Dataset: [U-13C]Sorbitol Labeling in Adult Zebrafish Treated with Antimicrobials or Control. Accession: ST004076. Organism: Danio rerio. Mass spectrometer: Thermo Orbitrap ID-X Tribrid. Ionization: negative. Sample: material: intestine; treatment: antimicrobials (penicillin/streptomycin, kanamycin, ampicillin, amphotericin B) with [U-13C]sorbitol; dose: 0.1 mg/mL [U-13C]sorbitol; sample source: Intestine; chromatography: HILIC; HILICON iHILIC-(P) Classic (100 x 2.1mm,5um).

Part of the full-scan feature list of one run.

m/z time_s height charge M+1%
788.523 80 2.9e4 1 51
888.575 80 2.4e4 - -
414.232 80 1.2e4 - -
841.579 80 1.2e4 - -
776.523 80 1.1e4 - -
486.217 80 9.0e3 - -
494.258 80 7.9e3 - -
428.338 80 7.5e3 - -
936.576 80 7.2e3 - -
845.610 80 7.1e3 - -
868.605 80 6.8e3 - -
197.118 80 9.9e4 1 13
816.576 80 9.2e4 1 52
422.201 80 6.6e4 - -
352.159 80 5.9e4 1 18
277.181 80 4.4e4 1 21
451.235 80 4.0e4 - -
402.232 80 3.8e4 1 28
786.508 80 2.8e4 1 56
211.134 80 2.1e4 - -
285.207 80 1.9e4 - -
392.247 80 1.6e4 - -
850.596 80 1.5e4 1 55
766.538 80 1.5e4 - -
153.128 80 1.3e4 - -
292.159 80 1.3e4 - -
453.251 80 1.2e4 - -
878.591 80 1.2e4 1 53
412.216 80 1.2e4 - -
342.174 80 1.1e4 - -
316.159 80 1.0e4 - -
434.258 80 9.6e3 - -
116.928 80 7.9e3 - -
345.193 80 7.8e3 - -
420.185 80 7.8e3 - -
225.186 80 7.6e3 - -
792.576 80 7.6e3 - -
94.558 80 7.6e3 - -
387.204 80 7.4e3 - -
381.138 80 7.2e3 - -
